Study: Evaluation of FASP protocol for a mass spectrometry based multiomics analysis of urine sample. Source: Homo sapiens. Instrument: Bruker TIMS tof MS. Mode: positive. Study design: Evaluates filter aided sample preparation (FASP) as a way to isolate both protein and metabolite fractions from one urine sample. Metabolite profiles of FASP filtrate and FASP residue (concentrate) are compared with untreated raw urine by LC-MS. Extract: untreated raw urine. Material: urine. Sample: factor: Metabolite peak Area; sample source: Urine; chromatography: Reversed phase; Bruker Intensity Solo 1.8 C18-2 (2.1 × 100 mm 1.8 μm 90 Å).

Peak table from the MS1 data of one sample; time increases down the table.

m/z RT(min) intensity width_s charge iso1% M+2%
421.154 8.17 1.9e3 8 - - -
342.223 8.17 1.8e3 5 - - -
449.135 8.17 1.7e3 8 - - -
209.078 8.18 5.2e3 9 - - -
162.089 8.18 3.2e3 7 - - -
91.053 8.18 2.9e3 12 - - -
422.222 8.18 2.2e3 7 - - -
235.054 8.18 2.2e3 8 - - -
332.202 8.18 1.8e3 6 - - -
269.186 8.18 1.7e3 9 - - -
151.073 8.19 2.7e3 9 - - -
281.143 8.20 4.7e3 7 - - -
197.126 8.20 2.4e3 8 - - -
407.089 8.20 2.0e3 8 - - -
513.129 8.21 8.5e3 8 - - -
298.111 8.21 5.1e3 8 - - -
134.094 8.21 5.1e3 7 1 14 -
492.151 8.21 2.2e3 8 - - -
205.083 8.22 6.5e3 8 - - -
508.174 8.22 4.7e3 8 - - -
123.042 8.22 2.1e3 9 - - -
481.125 8.22 2.0e3 9 - - -
425.138 8.23 4.8e3 10 1 35 -
308.148 8.23 4.2e3 6 1 16 -
359.127 8.23 1.9e3 9 - - -
213.157 8.24 5.3e3 7 - - -
303.191 8.24 4.3e3 6 1 26 -
443.149 8.24 4.1e3 9 1 27 -
505.203 8.24 2.2e3 7 - - -
444.180 8.24 1.8e3 4 - - -
509.155 8.25 9.2e3 8 - - -
385.141 8.25 3.9e3 7 - - -
322.197 8.25 2.3e3 7 1 28 -
407.127 8.25 2.1e3 12 - - -
285.180 8.25 2.0e3 7 - - -
349.084 8.26 5.6e3 8 - - -
221.076 8.26 2.6e3 8 - - -
345.113 8.26 2.5e3 8 1 34 -
479.259 8.26 1.9e3 9 - - -
397.141 8.26 1.8e3 6 - - -
237.110 8.26 1.7e3 13 - - -
491.148 8.27 7.6e3 8 - - -
351.245 8.27 4.3e3 5 2 47 -
181.083 8.27 3.0e3 8 - - -
514.132 8.27 2.3e3 8 - - -
206.079 8.27 2.2e3 8 - - -
551.241 8.27 1.8e3 6 1 34 -
393.142 8.28 6.8e3 6 1 26 -
276.724 8.28 4.5e3 5 2 30 -
331.249 8.28 3.2e3 5 2 47 -
223.093 8.28 3.1e3 7 - - -
399.123 8.28 2.2e3 8 - - -
331.185 8.28 2.0e3 6 - - -
283.113 8.28 1.8e3 8 - - -
301.114 8.29 5.6e3 6 1 26 -
478.258 8.29 4.4e3 12 - - -
360.269 8.29 3.6e3 5 1 23 -
477.256 8.29 3.0e3 5 - - -
265.103 8.29 2.7e3 9 - - -
551.179 8.29 2.5e3 8 - - -
149.057 8.29 2.5e3 9 - - -
510.159 8.29 2.3e3 7 - - -
346.253 8.29 2.3e3 5 - - -
362.197 8.29 1.8e3 8 - - -
504.200 8.30 7.0e3 8 - - -
249.108 8.30 4.9e3 6 - - -
302.099 8.30 2.7e3 6 - - -
261.108 8.30 2.6e3 7 - - -
79.053 8.30 2.2e3 9 - - -
332.238 8.30 2.0e3 6 - - -
187.130 8.30 1.8e3 9 - - -
461.221 8.31 3.6e3 6 1 29 -
380.209 8.31 3.5e3 7 - - -
253.139 8.31 2.2e3 14 - - -
342.223 8.31 2.1e3 5 - - -
203.067 8.32 7.5e3 8 - - -
292.114 8.32 6.7e3 7 - - -
416.346 8.32 5.9e3 6 1 27 -
349.196 8.32 2.9e3 6 - - -
183.099 8.32 2.7e3 9 - - -
297.217 8.33 2.8e3 6 - - -
229.140 8.33 2.1e3 6 - - -
135.042 8.33 2.1e3 7 - - -
445.140 8.33 2.1e3 7 - - -
193.119 8.33 1.8e3 16 - - -
292.187 8.33 1.8e3 5 - - -
387.196 8.34 7.5e3 8 1 26 -
491.257 8.34 5.9e3 6 1 30 -
361.196 8.34 5.6e3 6 - - -
527.275 8.34 3.2e3 6 1 42 -
449.246 8.34 2.6e3 6 1 30 -
135.115 8.34 2.4e3 16 - - -
315.227 8.34 2.1e3 6 - - -
473.246 8.34 1.8e3 5 - - -
177.125 8.35 3.0e3 8 - - -
255.207 8.35 2.4e3 5 - - -
567.269 8.35 2.3e3 6 1 32 -
167.140 8.35 1.9e3 5 - - -
213.146 8.36 9.5e3 8 1 14 -
149.130 8.36 8.2e3 8 1 14 -
